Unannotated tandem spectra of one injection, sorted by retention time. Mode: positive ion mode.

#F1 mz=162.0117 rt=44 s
142.989  1000
84.967  291
133.987  227
104.003  179
152.955  107
97.002  96
106.072  87
123.007  80
117.015  73
104.113  62
90.954  52
91.061  48
134.023  45
102.976  41
117.982  41
134.984  41
135.013  37
75.016  36
96.978  36
97.975  34
132.983  34
76.960  33
120.972  33
78.991  32
143.987  32
79.006  30
94.998  30
100.936  30
154.969  29
99.008  28
106.969  28
115.978  28
120.990  28
134.945  28
74.985  26
153.022  26

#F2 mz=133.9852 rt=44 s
133.984  1000
104.002  356
97.002  283
124.979  165
116.935  155
116.006  108
94.017  95
106.969  85
113.005  85
107.024  82
87.101  75
93.027  70
110.938  70
92.057  59
113.969  59
117.942  57
104.916  52
106.070  46
88.961  41

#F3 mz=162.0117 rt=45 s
142.988  1000
133.985  996
152.954  415
104.004  365
84.966  349
134.948  170
113.012  166
134.142  149
124.980  137
97.017  133
94.997  120
117.006  116
122.011  116
151.992  116
148.970  112
133.010  108
133.957  104
97.964  95
136.182  95
78.993  91
138.997  91
106.072  83
116.982  83
128.992  83
89.047  79
98.997  79
135.026  75
116.934  71
131.010  71
133.038  62
85.989  50
141.010  46

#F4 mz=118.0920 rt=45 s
104.002  1000
97.003  215
94.996  153
113.009  134
78.992  85
76.988  77
114.008  57
118.092  54
88.029  41
105.004  35
90.956  31
85.995  27
98.984  23
95.044  20

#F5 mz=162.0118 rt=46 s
142.990  1000
133.984  499
104.003  434
97.003  378
84.966  372
124.978  333
134.948  221
102.978  195
152.957  189
115.029  177
143.993  162
123.010  150
115.973  133
111.004  118
151.995  109
134.999  106
154.964  106
95.997  100
147.946  100
157.006  100
143.017  97
104.983  94
110.966  94
94.997  89
104.851  89
90.956  86
105.044  83
144.052  83
98.994  80
117.009  80
133.039  80
151.059  77
152.937  74
103.045  71
116.943  71
88.962  68

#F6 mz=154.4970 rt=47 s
133.985  1000
142.990  873
97.004  112
94.995  75
104.004  73
143.146  73
118.972  64
134.947  62
151.993  62
119.023  61
87.002  55
110.016  55
128.994  54
135.950  54
105.007  50
124.980  50
88.989  46
78.992  45
122.006  45
100.980  41
150.975  41
104.021  39
110.982  39
151.077  39
79.022  36
98.053  36
109.003  36
109.031  32
115.009  32
138.936  32
144.967  23

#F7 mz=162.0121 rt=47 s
142.991  1000
133.986  761
84.967  735
104.002  618
134.120  175
152.963  149
97.011  133
113.007  117
123.007  117
85.992  113
95.000  113
136.938  113
129.107  110
88.002  107
133.878  107
90.955  104
142.949  104
132.988  100
120.990  97
128.961  97
131.008  97
143.997  97
90.038  87
112.044  87
78.992  84
127.981  84
75.959  81
96.993  81
115.011  81
119.008  78
124.978  78
136.058  78
81.987  74
137.962  74
105.898  71
151.993  71

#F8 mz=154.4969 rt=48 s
133.985  1000
142.989  662
97.013  247
134.948  195
104.003  130
134.996  103
152.955  90
96.014  83
136.938  83
90.958  78
93.026  78
133.958  78
146.955  74
148.970  74
152.929  74
132.005  72
88.957  70
78.993  67
99.010  67
129.988  63
94.997  58
131.981  54
78.984  52
84.047  47
144.984  45
126.097  43
128.971  43
91.062  40
142.898  38

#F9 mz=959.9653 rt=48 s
959.970  1000
922.042  303
922.007  230
247.941  220
958.008  150
790.000  133
689.705  123
291.941  113
297.925  110
490.850  107
370.848  100
431.972  100
456.943  97
346.981  93
254.969  90
342.910  90
751.434  90
735.743  87
601.936  77
952.922  77
238.953  73
252.978  73
337.945  73
343.945  73
247.879  70
658.177  70
666.015  70
684.205  70
347.819  67
677.977  67
229.922  63
336.875  63
545.953  63
645.168  63
769.995  63
341.939  60

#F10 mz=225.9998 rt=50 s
174.989  1000
184.977  662
138.965  182
156.984  169
166.961  142
185.926  142
210.987  126
212.953  113
213.934  113
131.975  109
100.945  106
96.092  103
163.966  103
95.982  99
128.941  99
158.996  99
203.943  99
148.002  89
148.967  89
198.963  86
95.094  83
122.973  83
180.100  83
188.954  83
114.980  79
186.982  76
212.924  76
117.918  73
118.923  70
185.976  70
109.104  66
174.963  66
175.987  66
187.957  66
84.950  63
134.951  63

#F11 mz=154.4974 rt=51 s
142.988  1000
133.985  269
104.002  252
134.948  151
94.997  133
115.976  123
147.002  97
79.005  90
111.962  82
86.011  77
93.027  77
76.987  75
135.999  75
105.999  71
124.979  65
126.982  65
135.942  62
81.043  60
82.072  60
83.014  58
79.028  56
120.958  54
134.153  54
131.023  52
96.992  49
134.991  49
151.994  49
152.958  49
88.003  45
95.978  43
150.980  43
110.984  41
151.969  41
107.958  37
145.101  34

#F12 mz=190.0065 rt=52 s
84.967  1000
102.977  243
170.964  162
134.949  129
120.990  119
174.993  111
142.991  104
82.071  76
186.947  76
93.072  73
120.087  71
168.930  68
144.000  66
145.105  66
171.001  66
98.973  63
125.991  63
88.959  61
97.961  61
118.042  61
138.966  56
154.992  56
113.969  53
116.978  53
123.969  53
121.978  48
165.023  48
179.969  48
105.968  43
161.102  43
148.980  40
180.979  33

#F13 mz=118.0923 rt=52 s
104.003  1000
94.998  285
118.089  225
97.002  223
113.008  133
105.003  124
79.005  73
115.010  73
115.054  60
116.009  49
76.987  43
113.135  39
105.952  36

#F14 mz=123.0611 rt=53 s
123.060  1000
80.057  467
104.002  131
96.053  72
97.008  65
84.966  59
115.972  57
78.039  47

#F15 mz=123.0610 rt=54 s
80.057  1000
123.061  936
104.001  419
94.999  291
96.052  223
97.001  172
107.069  108
114.004  105
84.969  95
105.003  88
106.035  88
115.975  88
98.058  78
86.964  68
97.086  68
117.009  61
88.025  47

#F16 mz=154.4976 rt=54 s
133.985  1000
142.990  888
152.955  325
104.002  221
124.976  138
151.995  88
123.011  86
114.010  83
96.022  81
89.086  78
135.001  74
136.952  74
134.941  69
104.040  64
78.984  62
152.993  59
142.026  57
150.013  57
107.054  55
111.086  55
110.980  52
97.017  50
113.006  50
90.955  48
100.022  48
121.031  48
103.960  45
136.941  45

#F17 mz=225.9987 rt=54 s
174.992  1000
184.977  714
84.967  532
156.980  359
188.981  234
202.983  228
138.971  225
200.953  167
166.963  164
116.978  161
117.985  155
131.979  125
166.064  122
122.976  112
119.088  109
114.936  106
74.963  103
197.029  91
211.025  91
177.017  88
98.074  85
177.912  85
186.939  85
123.976  82
168.961  82
193.034  82
111.973  79
83.026  76
98.954  76
158.989  76
188.919  76
199.121  73
108.964  70
154.965  70
183.985  70
191.026  70

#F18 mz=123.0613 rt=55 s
123.061  1000
80.057  816
78.043  227
97.055  152
108.001  132
79.006  124
97.011  109
75.060  106
113.009  101
88.028  89
83.031  83
107.021  83
104.003  69
81.061  60
96.048  46

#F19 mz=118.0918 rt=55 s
104.002  1000
118.091  354
113.009  193
94.998  188
97.000  120
105.005  115
78.990  82
115.015  68
76.990  47

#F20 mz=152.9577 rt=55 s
134.947  1000
152.957  1000
104.001  262
131.010  122
105.009  119
79.060  108
84.967  101
125.007  98
118.923  91
136.932  91
131.983  87
110.002  84
106.997  80
96.069  77
97.011  77
106.013  77
112.015  77
128.992  77
108.964  73
139.891  73
147.040  73
116.937  66
134.918  52

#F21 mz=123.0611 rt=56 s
80.057  1000
123.061  996
96.050  399
104.002  362
78.038  94
103.062  92
105.049  83
85.990  78
80.987  76
94.997  76
97.010  76
105.017  71
106.036  60
85.005  55
96.034  55
79.048  53
84.961  53
97.054  41
97.032  25

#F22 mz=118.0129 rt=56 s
104.002  1000
97.002  182
94.997  167
115.009  92
113.006  66
78.987  47
105.940  45

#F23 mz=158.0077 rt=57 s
142.990  1000
133.985  399
97.014  185
124.981  157
104.003  117
143.990  97
152.958  84
79.004  81
125.012  52
134.984  48
115.012  46
106.968  35
106.998  31
115.972  31
90.956  29
151.992  22
98.000  20

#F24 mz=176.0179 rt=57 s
156.969  1000
84.968  959
106.998  395
102.978  369
100.995  344
138.959  313
90.952  302
79.005  246
134.947  246
116.980  200
172.963  200
149.021  190
78.992  174
134.999  169
95.014  164
170.963  159
116.938  154
110.923  149
130.931  144
74.941  133
97.016  133
157.965  133
104.005  128
115.042  128
154.990  123
158.010  123
140.961  118
115.011  113
128.953  113
136.988  113
150.971  113
102.010  108
100.945  103
148.005  103
132.007  97
136.048  97

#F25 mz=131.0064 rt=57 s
84.968  1000
104.001  360
102.963  85
120.981  51
93.028  50
105.000  50
83.055  43
97.007  43
86.105  42
106.968  42
116.009  40
76.985  38
107.005  38
79.004  36
90.957  36
88.958  35
104.983  35
81.002  34
74.981  29
98.993  27
112.968  26

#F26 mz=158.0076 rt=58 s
142.990  1000
133.984  323
97.014  190
104.003  124
79.004  90
143.991  78
125.008  69
152.956  67
124.977  60
115.976  45
106.970  43
90.955  39
106.996  38
134.985  24
94.998  23
134.943  23

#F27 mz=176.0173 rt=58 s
84.967  1000
156.966  883
106.997  513
170.971  452
158.974  416
95.015  310
125.009  259
81.041  254
79.003  228
138.968  208
116.979  203
97.003  193
100.994  193
105.005  193
102.974  183
98.983  173
120.985  173
92.958  167
133.060  167
122.017  157
86.010  137
115.011  137
135.978  137
136.973  132
152.957  127
133.007  117
92.997  112
149.011  107
157.963  107
137.016  96
82.989  91
124.972  91
144.981  91
121.031  86
138.997  86
167.027  86

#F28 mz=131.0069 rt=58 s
84.966  1000
104.002  324
86.103  269
102.977  266
94.998  196
103.926  151
88.959  147
97.021  144
120.982  128
105.996  115
113.011  115
78.021  106
77.013  99
93.026  96
104.999  96
101.025  90
84.937  87
112.081  67
86.964  64
101.002  61
90.966  58
79.002  54
116.940  45

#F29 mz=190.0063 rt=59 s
84.968  1000
74.945  108
140.972  105
176.984  99
134.931  87
106.965  84
119.011  84
162.013  84
170.966  84
91.059  81
117.006  81
132.994  78
158.983  75
154.969  72
168.928  66
121.967  63
88.959  60
102.975  60
120.086  60
123.971  57
186.939  54

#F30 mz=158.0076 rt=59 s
142.990  1000
133.985  617
104.003  173
97.015  171
143.989  127
79.004  97
151.995  86
125.007  76
152.960  73
106.998  64
124.979  60
94.998  50
116.981  49
134.985  46
113.008  44
115.974  44
90.954  41
125.968  35
135.980  29
111.971  26
88.959  26
153.001  24
104.999  23
106.971  22
154.987  21

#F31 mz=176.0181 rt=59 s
84.967  1000
125.008  608
138.957  430
156.967  346
79.004  323
160.903  209
97.002  164
171.984  164
135.998  160
120.987  148
152.957  148
168.955  144
134.949  141
97.014  137
140.951  137
106.998  133
140.990  133
123.998  129
95.007  125
174.004  122
142.072  118
77.016  114
102.978  110
170.969  110
120.948  103
135.948  103
83.029  99
126.011  99
128.974  91
144.005  91
126.949  84
149.018  84
147.011  80
87.994  76
116.980  72
130.013  72

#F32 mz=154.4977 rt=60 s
142.990  1000
104.003  321
133.985  150
94.999  133
115.013  117
133.971  99
151.994  89
90.953  87
97.002  77
88.030  69
134.138  69
115.973  67
80.056  61
93.015  57
124.986  57
140.993  57
127.967  55
146.997  53
142.965  51
118.935  48
136.947  46
117.941  44
113.004  42
146.036  42
135.952  40
102.025  38

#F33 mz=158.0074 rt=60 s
142.990  1000
133.985  472
97.014  135
104.003  108
143.988  98
124.980  88
79.005  70
134.985  46
115.970  44
106.971  39
134.949  38
94.997  35
151.991  29
152.958  29
106.999  27
125.010  25

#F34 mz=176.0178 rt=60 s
84.968  1000
156.970  489
102.977  384
138.954  239
170.968  218
106.996  201
74.984  176
134.948  165
86.013  148
125.009  148
120.029  134
119.008  130
79.007  127
98.978  127
97.001  116
82.990  113
132.006  113
158.973  109
95.027  106
138.999  106
165.008  106
120.986  99
170.946  99
91.060  95
135.001  92
146.995  88
158.012  88
88.959  84
116.985  84
140.985  84
146.965  84
108.963  81
116.945  77
131.003  77
140.962  70
152.950  70

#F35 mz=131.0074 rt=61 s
84.966  1000
104.003  307
113.006  178
105.001  175
120.989  169
102.978  134
86.101  118
116.012  103
79.005  96
76.985  66
85.993  66
95.997  64
103.862  59
112.011  59
88.962  55
104.915  53
107.007  53
80.998  48
106.967  48
123.018  48
89.002  46
125.008  42
84.021  35
93.090  26

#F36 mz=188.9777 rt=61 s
84.966  1000
102.975  155
170.970  133
152.956  91
134.949  87
188.977  81
90.955  64
113.971  58
100.995  49
136.123  46
120.983  44
97.974  42
100.950  41
117.988  39
131.004  36
138.995  36
95.016  35
118.949  35
149.971  29
84.942  27
120.088  27
146.998  26
74.960  25
119.019  25
125.995  23
141.963  23
136.977  22
84.089  21
133.977  20
177.977  20
184.946  20

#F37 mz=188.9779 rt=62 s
84.967  1000
100.997  248
97.978  193
102.976  147
136.956  137
170.971  93
84.021  90
165.012  85
147.994  80
135.008  75
158.978  70
120.987  65
131.979  60
152.959  57
90.956  55
149.990  47
163.945  43
91.946  40
168.928  38
142.126  30

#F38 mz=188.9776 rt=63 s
84.967  1000
102.977  213
113.969  172
120.986  156
136.959  75
146.985  75
119.049  69
127.972  67
170.963  63
116.988  57
74.983  53
91.953  53
141.980  51
170.998  51
126.967  49
176.978  49
85.970  47
90.952  47
97.973  47
132.907  47
153.017  47
154.965  47
135.079  45
165.013  45
131.978  43
155.977  43
137.958  40
116.939  38
148.984  38
101.941  36
124.998  36
152.957  36
174.991  34
179.032  34
121.968  28
120.929  24

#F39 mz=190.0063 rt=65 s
84.967  1000
102.973  244
170.966  158
161.962  145
163.993  120
172.107  120
104.068  111
143.998  111
95.089  103
131.021  103
133.972  98
179.028  98
138.048  94
148.989  90
167.017  90
136.943  85
120.970  81
131.911  81
183.020  81
116.971  77
126.973  77
152.943  77
185.905  77
118.978  73
81.039  64
168.930  60
183.969  51

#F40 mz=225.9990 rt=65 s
174.989  1000
184.974  408
206.990  319
84.966  248
188.975  192
156.982  170
189.986  128
176.986  121
200.949  121
207.919  121
134.943  113
152.954  113
210.951  106
203.945  103
164.995  99
96.993  92
118.973  92
142.977  92
178.997  89
117.989  85
210.988  82
118.949  71
139.970  71
154.968  71
158.978  71
113.970  67
167.925  67
105.038  64
143.949  64
140.982  60
104.966  57
138.962  57
201.006  53

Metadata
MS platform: impact
Run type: blank
Method: LC-MS C18 positive ESI, maXis Impact
